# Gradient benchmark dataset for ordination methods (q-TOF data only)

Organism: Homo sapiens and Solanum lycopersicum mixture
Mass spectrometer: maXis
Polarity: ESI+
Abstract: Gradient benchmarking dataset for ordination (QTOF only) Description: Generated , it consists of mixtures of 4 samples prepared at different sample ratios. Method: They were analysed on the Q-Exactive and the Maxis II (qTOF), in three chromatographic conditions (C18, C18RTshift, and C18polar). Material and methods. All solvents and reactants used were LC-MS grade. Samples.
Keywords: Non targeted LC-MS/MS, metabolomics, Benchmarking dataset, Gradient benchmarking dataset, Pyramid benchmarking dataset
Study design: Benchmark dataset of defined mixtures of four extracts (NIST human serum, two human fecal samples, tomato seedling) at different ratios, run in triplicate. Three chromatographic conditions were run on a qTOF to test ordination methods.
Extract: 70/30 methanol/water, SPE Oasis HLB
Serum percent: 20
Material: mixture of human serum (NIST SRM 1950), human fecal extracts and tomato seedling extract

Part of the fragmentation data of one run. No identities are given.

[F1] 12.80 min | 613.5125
109.1007 37
131.0844 27
133.1010 29
135.1163 34
145.1016 37
147.1169 37
149.1315 36
159.1161 56
173.1320 42
187.1494 27
259.2042 46
261.2227 76
333.2402 36
335.2597 100
337.2746 56
521.4348 37
539.4476 30
595.4673 50

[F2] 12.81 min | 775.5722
121.1000 15
145.1005 6
149.1331 12
159.1192 10
173.1331 9
187.1455 6
259.2030 11
261.2214 25
277.2167 7
303.2338 11
335.2584 100
336.2611 21
337.2679 9
345.2420 7
369.2422 10
405.2693 11
613.4804 18
614.4848 7

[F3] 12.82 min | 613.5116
95.0845 28
109.1005 40
121.1006 50
133.1002 37
135.1161 45
145.1010 36
147.1167 38
149.1321 43
159.1169 34
161.1324 44
163.1484 29
173.1319 44
187.1483 29
259.2064 50
261.2224 74
335.2586 100
337.2736 46
595.4712 53

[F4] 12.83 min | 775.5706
95.0849 7
119.0849 8
121.1012 8
135.1147 9
147.1168 7
149.1308 8
159.1172 8
173.1328 11
243.2098 9
259.2047 8
261.2224 28
335.2598 100
336.2615 20
337.2723 9
369.2451 9
387.2556 8
613.4839 26
614.4877 8

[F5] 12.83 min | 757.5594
95.0818 7
109.1007 8
117.0704 11
123.1181 8
135.1143 15
145.0979 8
147.1176 8
159.1154 10
161.1292 8
173.1327 12
175.1474 8
184.0744 100
199.1485 9
261.2188 16
335.2611 34
336.2574 9
369.2457 9
479.3138 8

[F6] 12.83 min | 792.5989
107.0852 4
133.0978 4
149.1304 5
159.1159 4
243.2144 6
259.2048 4
261.2224 16
335.2584 100
336.2634 22
337.2731 7
519.2925 19
595.4731 8
613.4795 7

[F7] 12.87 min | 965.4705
519.2878 23
520.3008 5
797.5181 100
798.5236 54
799.5248 17

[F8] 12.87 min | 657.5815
109.0996 5
145.1041 5
163.1466 8
175.1496 6
177.1633 7
181.1222 4
193.1246 5
195.1364 6
201.1662 10
203.1799 5
211.1458 5
247.2415 9
261.1851 17
265.2543 7
339.2596 5
357.2769 100
358.2839 28
359.2927 5

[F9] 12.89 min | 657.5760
107.0838 7
121.1011 5
135.1161 8
147.1156 6
181.1225 8
195.1389 6
201.1659 10
215.1793 14
229.1935 8
243.2102 8
247.1691 7
247.2421 5
249.1883 7
261.1841 13
265.2521 11
283.2674 5
357.2805 100
358.2851 29

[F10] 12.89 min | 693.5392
134.9802 38
195.0041 26
209.1323 27
321.2422 100
435.2922 38
480.3657 29
522.5211 31
552.5249 42
691.4723 34

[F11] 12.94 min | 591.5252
95.0851 8
109.1021 14
135.1163 11
149.1344 13
163.1483 11
173.1314 11
239.2333 8
243.2161 9
261.2227 70
262.2256 10
310.3102 43
311.3136 9
313.2743 100
314.2788 17
327.3367 12
335.2582 47
336.2606 12
573.4850 17

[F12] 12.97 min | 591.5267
95.0850 13
109.0993 15
121.1002 11
135.1154 12
149.1323 13
161.1324 8
163.1495 9
173.1325 17
187.1485 8
243.2096 14
261.2215 63
262.2245 14
310.3099 9
313.2732 100
314.2771 24
335.2579 75
336.2598 19
573.4838 11

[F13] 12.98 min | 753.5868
95.0848 6
109.0998 6
121.1020 8
135.1166 8
161.1312 6
239.2392 9
243.2103 8
261.2213 30
262.2276 8
303.2346 7
313.2744 100
314.2792 16
317.2492 6
335.2597 52
336.2630 11
369.2394 6
573.4837 13
574.4932 6

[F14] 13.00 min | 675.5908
121.1022 8
163.1465 5
181.1140 7
184.0760 6
195.1347 6
201.1642 8
215.1781 12
227.1974 5
243.2110 7
247.1725 10
261.1868 9
275.1999 14
283.2682 10
321.2597 5
339.2674 14
357.2785 100
358.2845 28
359.2924 6

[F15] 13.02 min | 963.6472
261.2216 13
293.2246 13
335.2488 16
336.2589 14
683.3564 100
684.3456 23
802.5591 16

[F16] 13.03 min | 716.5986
247.2380 6
252.2676 22
264.2685 100
265.2710 23
266.2745 4
282.2769 14
506.4933 6
518.4907 8
519.4958 5
536.4980 6
573.4955 4

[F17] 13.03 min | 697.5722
109.1054 21
147.1125 22
149.0029 19
184.0731 43
252.2747 18
263.2536 17
264.2708 55
265.2724 21
321.2381 38
323.2539 100
324.2594 32
363.2097 23
397.2727 89
398.2702 26
573.4821 74
574.4832 18
695.5013 30
695.5428 23

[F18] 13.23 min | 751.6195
135.1182 8
147.1176 7
148.9968 10
184.0697 7
195.1392 6
215.1816 6
217.1535 5
221.1533 5
249.1843 6
261.1880 5
264.1367 5
275.1995 7
339.2669 6
345.1608 10
357.2417 8
357.2798 100
358.2836 34
709.3781 8

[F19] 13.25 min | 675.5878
135.1149 8
149.1315 7
161.1309 6
163.1487 7
195.1376 9
215.1784 10
221.1559 5
243.2107 6
247.1681 10
261.1837 7
265.2537 10
275.2002 11
283.2600 8
311.2729 8
321.2570 6
339.2669 18
357.2783 100
358.2828 26

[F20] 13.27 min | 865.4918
323.2530 8
324.2552 5
697.5390 100
698.5388 47
699.5407 13

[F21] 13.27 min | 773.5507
137.0482 25
243.0938 20
277.1867 20
278.1856 23
311.2668 29
357.2744 32
413.2048 30
431.2119 43
495.2995 93
496.2982 32
519.2120 20
519.2479 22
519.2866 100
614.4557 20
725.4495 20
749.4720 23
770.4844 22
771.5563 28

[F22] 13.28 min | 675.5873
135.1157 7
149.1317 7
161.1318 5
163.1472 5
195.1369 5
215.1787 9
221.1529 6
247.1693 11
247.2421 6
261.1844 9
265.2520 9
275.2004 7
283.2635 5
311.2732 8
321.2574 6
339.2674 12
357.2779 100
358.2829 29

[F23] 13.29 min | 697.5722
95.0858 22
201.1613 15
215.1834 15
243.1747 12
243.2021 18
244.2102 12
251.1493 13
261.2194 12
323.2552 100
324.2567 17
397.2712 31
398.2624 18
401.2756 13
414.2899 26
415.2539 24
415.3092 20
573.4877 47
695.4847 12

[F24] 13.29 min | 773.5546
149.1308 9
219.2063 8
277.1761 10
311.2553 8
406.1910 9
413.1909 10
473.3102 12
493.2786 16
495.2935 100
496.2943 17
497.3018 8
519.2908 71
520.3006 16
521.2955 17
607.4195 10
659.5204 8
732.4685 10
771.4921 8

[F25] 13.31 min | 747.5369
121.1001 7
148.9969 8
185.0434 9
239.2380 7
243.0839 10
261.1837 6
307.2257 16
308.2349 6
311.2572 6
313.2840 7
357.2802 13
469.2844 6
491.2636 100
492.2632 34
493.2646 10
497.3073 56
498.3082 17
621.4878 14

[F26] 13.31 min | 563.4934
107.0843 10
109.1015 18
121.1017 16
131.0824 11
135.1161 36
145.1008 19
147.1185 11
149.1318 11
159.1197 11
173.1321 11
215.1802 66
216.1812 13
233.1895 53
239.2444 13
307.2244 43
313.2751 100
314.2794 30
334.2392 30

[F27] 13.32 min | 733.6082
135.1186 9
147.1152 7
149.1290 11
163.1457 12
195.1393 12
203.1810 8
215.1787 7
221.1520 12
235.1714 7
243.2091 8
247.1703 7
263.2019 8
321.2535 7
339.2630 15
357.2787 100
358.2820 27
359.2947 45
360.2968 11

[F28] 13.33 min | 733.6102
135.1156 9
149.1323 13
163.1446 11
175.1474 7
177.1637 10
181.1217 7
195.1364 14
203.1817 7
215.1793 9
221.1528 15
247.1672 8
263.1986 9
323.2684 8
339.2675 10
357.2783 100
358.2807 36
359.2937 53
360.2950 13

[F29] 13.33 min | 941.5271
415.2813 6
773.5648 100
774.4478 4
774.5737 72
775.5743 12
895.4579 11
896.4753 6

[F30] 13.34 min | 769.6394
184.0713 19
189.1598 7
205.1551 10
215.1803 8
235.1678 7
311.2529 13
335.2542 11
339.2661 15
357.2778 100
358.2768 15
359.2926 37
415.2870 9
493.2821 9
495.3007 16
519.2990 12
571.4818 8
715.5638 19
767.5003 13

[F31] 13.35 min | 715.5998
135.1166 22
149.1314 23
163.1489 16
195.1401 27
209.1519 15
221.1539 19
241.1924 15
247.1688 11
249.1833 18
263.2021 17
323.2717 16
341.2834 36
357.2784 100
358.2842 27
359.2917 66
360.2979 15
416.3144 74
417.3160 18

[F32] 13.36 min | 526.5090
224.2370 38
225.2406 9
236.2374 100
237.2386 15
254.2514 14
255.2513 4

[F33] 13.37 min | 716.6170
135.1143 7
149.1308 12
158.0817 5
163.1470 5
175.1458 6
177.1264 9
177.1597 6
227.1809 6
240.1563 6
306.2052 5
323.2734 41
324.2740 9
341.2835 48
342.2870 12
357.2788 9
359.2955 5
416.3144 100
417.3171 28

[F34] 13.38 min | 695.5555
109.0956 5
119.0839 13
190.9002 5
201.1652 4
321.2388 100
322.2403 24
323.2448 5
573.4705 6

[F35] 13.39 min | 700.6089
119.0854 5
252.2674 12
264.2693 100
265.2726 15
282.2805 15
520.5086 6
573.4909 11
574.4977 5
697.5248 4

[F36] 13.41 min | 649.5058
128.0303 30
215.1768 18
277.1441 18
279.1209 28
334.2388 40
346.2264 24
396.2150 46
397.2185 20
421.2677 100
422.2588 30
562.4432 55
563.4349 23
647.4820 21

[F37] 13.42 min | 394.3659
134.0948 94
322.2518 100
323.2585 60

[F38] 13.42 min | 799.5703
79.0453 11
184.0706 21
519.2913 100
520.2797 20
521.2229 15
521.3116 98
522.3101 29
631.4881 14
718.4333 14

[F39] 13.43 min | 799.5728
101.0199 5
127.0382 10
137.1344 5
149.1350 6
184.0718 4
185.0438 10
203.0588 5
335.2562 13
337.2772 13
339.2863 4
341.2146 4
499.3164 8
505.8132 5
519.2961 93
520.2945 33
521.2367 5
521.3066 100
522.3121 20

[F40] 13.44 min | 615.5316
95.0858 32
121.0984 41
135.1163 29
145.0982 28
149.1286 44
159.1172 27
161.1347 46
163.1520 26
173.1334 25
189.1615 25
205.1577 29
261.2226 79
263.2384 29
335.2568 69
337.2712 100
339.2950 32
523.4465 37
597.4790 46

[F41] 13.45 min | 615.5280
95.0841 48
107.0877 45
109.0999 58
119.0842 55
121.0999 44
123.1175 42
133.0987 42
135.1171 44
147.1192 53
149.1336 49
189.1602 33
261.2211 67
335.2562 78
337.2732 100
523.4501 44
541.4629 32
597.4850 49
598.4906 48

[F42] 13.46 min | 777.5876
107.0836 20
135.1177 13
147.1185 15
159.1179 17
173.1325 13
259.2007 13
261.2267 16
263.2362 17
333.2369 16
335.2550 100
336.2583 13
337.2719 98
338.2718 17
371.2556 17
389.2646 17
597.4874 23
615.4913 35
616.5050 14

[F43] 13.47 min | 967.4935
519.2949 6
799.5269 100
800.5408 32
801.5444 13

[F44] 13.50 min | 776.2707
223.0619 31
224.0666 14
225.0416 22
281.0495 15
285.0098 18
286.0141 11
299.0643 52
300.0639 12
301.0583 12
355.0691 100
356.0686 26
357.0668 16
359.0292 51
360.0284 23
371.1033 19
372.1011 21
373.0927 13
429.0853 18

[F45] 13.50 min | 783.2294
184.0720 46
185.0753 4
300.0583 6
301.0629 6
781.0788 5
781.1815 100

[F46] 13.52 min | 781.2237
167.0555 24
184.0756 46
223.0654 56
225.0607 41
285.0156 24
299.0640 62
300.0630 42
301.0594 50
355.0726 100
356.0701 91
357.0728 76
358.0649 32
359.0297 37
360.0332 31
361.0302 56
373.0977 32
375.0809 24
431.0866 25

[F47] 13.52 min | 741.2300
149.0443 15
167.0555 37
225.0429 26
239.0951 37
281.0537 10
285.0099 9
299.0616 100
300.0608 29
301.0598 12
341.0216 7
344.9791 16
355.0708 18
356.0703 8
359.0301 54
360.0304 19
415.0347 20
416.0379 8
429.0875 9

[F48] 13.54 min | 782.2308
184.0729 100
223.0626 26
224.0626 18
225.0571 23
226.0435 23
285.0119 26
299.0665 36
300.0609 21
301.0607 32
302.0588 26
355.0667 32
356.0698 45
357.0692 47
358.0727 65
359.0281 23
360.0369 24
361.0247 27
431.0895 23

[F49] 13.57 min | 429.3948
109.1037 5
111.1155 5
115.0556 6
137.1320 6
149.0956 10
163.1161 17
165.0916 100
166.0947 17
173.1263 6
175.1112 10
177.0918 44
187.1084 7
191.1033 17
201.1258 9
205.1244 27
215.1447 7
219.1364 13
233.1542 15

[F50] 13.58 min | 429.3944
135.0797 6
137.0965 6
149.0956 10
159.1168 4
163.1115 17
165.0905 100
166.0938 10
175.1118 7
177.0909 21
177.1261 4
187.1125 7
191.1072 26
201.1275 5
205.1227 22
219.1387 13
247.1672 4

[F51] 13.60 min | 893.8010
149.0959 4
165.0914 31
205.1211 6
275.2027 4
429.3001 4
429.3726 100
430.3771 30
431.3874 7

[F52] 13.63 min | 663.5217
95.0853 43
203.1831 21
254.0737 24
377.2655 28
421.2642 100
439.2036 45
494.5131 21
495.2761 40
496.2546 26
548.4717 23
576.4485 71
577.4712 67
645.4981 32

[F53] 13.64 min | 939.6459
175.1306 28
337.2666 40
659.3604 86
660.3707 69
683.3142 37
683.3702 100
777.5543 29

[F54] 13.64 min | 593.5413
95.0852 16
109.0997 6
123.1189 7
151.1098 6
163.1506 6
239.2353 8
240.2414 5
245.2265 11
246.2316 5
263.2320 9
309.3210 5
310.3098 11
312.3277 6
313.2755 100
314.2761 21
337.2727 46
338.2806 19
575.5022 16

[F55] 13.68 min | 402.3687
109.0593 6
121.0646 7
123.0430 8
136.0519 28
137.0592 99
138.0656 45
149.0960 5
150.0633 11
151.0702 6
159.0783 11
163.0760 13
177.0910 100
178.0953 13
191.1083 10
192.1164 5
206.1292 5

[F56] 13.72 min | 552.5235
121.1023 6
250.2529 18
251.2571 7
262.2531 100
263.2587 20
280.2641 21
550.6299 5

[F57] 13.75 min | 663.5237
128.0332 18
334.2349 16
335.2334 6
403.2518 15
421.2689 100
422.2664 25
423.2659 5
435.2779 5
435.2955 6
494.4889 5
530.4477 9
558.4509 9
576.4583 77
577.4590 32
578.4639 11
601.4894 13
645.4804 28
646.4776 9

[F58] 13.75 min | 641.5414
106.0504 16
135.1143 5
145.0607 60
163.0716 7
219.2094 7
237.2210 100
238.2244 22
251.2345 5
266.2477 60
267.2503 10
284.2613 4
294.2422 49
295.2471 12
312.2505 19
313.2581 8
381.2755 30
382.2766 7
399.2849 19

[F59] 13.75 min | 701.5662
125.0185 4
313.2724 6
323.2587 5
401.2648 100
402.2664 14
522.5320 5
573.4866 16
574.4896 11
575.4985 4
641.5154 4
642.5210 5
699.5056 4

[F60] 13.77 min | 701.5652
323.2573 6
401.2659 100
402.2704 24
403.2724 5
573.4916 6

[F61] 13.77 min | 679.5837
107.0477 11
113.0599 39
121.1015 10
135.1182 18
145.1003 12
147.1157 16
161.1337 15
171.1153 7
187.1462 9
205.1596 11
219.2096 16
223.1704 14
224.1768 9
283.2417 14
301.2525 100
302.2522 16
319.2600 25
320.2669 10

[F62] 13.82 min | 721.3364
148.9965 23
553.3873 100
554.3886 26
573.4782 5
595.4714 10

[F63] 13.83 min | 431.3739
109.0987 9
137.0602 9
137.0990 9
139.0754 9
149.0977 18
151.0755 26
163.1130 12
165.0904 100
166.0894 10
167.0704 51
168.0721 7
177.0896 22
187.1121 7
191.1067 14
203.1028 6
205.1215 15
207.1025 8
219.1400 11

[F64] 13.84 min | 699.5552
95.0816 6
121.1050 4
125.0230 6
183.0388 4
261.2225 8
321.2398 42
322.2481 9
335.2639 6
401.2674 100
402.2749 26
403.2756 7
573.4869 21
574.4880 8
597.4872 8
697.4957 4

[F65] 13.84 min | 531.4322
101.0255 6
149.0993 10
152.0829 6
164.0841 17
165.0600 13
165.0895 100
166.0952 20
205.1196 15
238.2519 11
257.2739 9
260.2362 9
262.2532 8
265.1033 40
266.1168 9
430.3806 50
431.3860 20
432.3929 7
529.4587 6

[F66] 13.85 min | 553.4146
82.0605 7
189.1683 5
236.2492 7
250.2531 17
262.2544 100
263.2548 12
280.2635 7
550.6311 7

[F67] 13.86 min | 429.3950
149.0959 19
151.0766 16
159.1183 6
163.1137 15
165.0557 10
165.0903 100
166.0923 13
167.0697 31
173.0979 7
175.1110 11
177.0916 22
179.1061 7
187.1145 9
189.1252 11
191.1057 26
193.0874 7
205.1247 12
219.1325 6

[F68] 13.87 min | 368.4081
109.1037 14
130.1596 28
137.0930 14
149.1313 19
156.1460 14
256.2662 22
284.3033 13
312.3252 100

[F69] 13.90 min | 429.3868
137.0949 7
147.1172 5
149.0975 15
163.1124 13
164.0830 5
165.0906 100
166.0938 9
175.1107 5
177.0918 12
179.1048 9
187.1483 5
191.1097 20
201.1326 5
203.1083 9
205.1217 21
219.1385 8
233.1535 5
427.3051 5

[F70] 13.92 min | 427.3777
137.0952 11
149.0962 9
163.1128 9
164.0863 6
165.0913 100
173.0925 5
177.0882 11
191.1070 9
201.1260 5
205.1210 9
219.1388 6
233.1523 6

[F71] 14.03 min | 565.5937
135.1131 4
191.1056 5
281.3001 20
282.2157 6
282.2791 69
283.2834 19
284.2853 7
299.3083 8
300.3101 8
309.3255 13
310.3122 100
311.3161 22
312.3113 5
327.3266 5
328.3398 12

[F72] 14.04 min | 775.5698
81.0692 7
91.0403 6
95.0845 5
137.1305 4
185.0446 5
313.2710 10
335.2594 9
475.3296 6
497.2122 4
497.3097 100
498.3102 20
519.2295 5
519.2904 99
520.2958 24
773.5869 4

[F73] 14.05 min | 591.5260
95.0836 13
109.1001 14
123.1146 8
135.1163 12
147.1187 9
149.1333 14
161.1353 11
173.1315 9
187.1452 11
239.2383 11
243.2095 12
257.2481 11
261.2216 64
262.2223 13
313.2750 100
314.2773 26
335.2600 75
336.2633 12

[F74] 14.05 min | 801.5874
97.0990 5
108.0894 6
203.0509 8
299.1252 6
337.2687 10
338.2096 5
447.2770 5
499.3260 5
521.3074 100
522.3066 31
681.4949 5
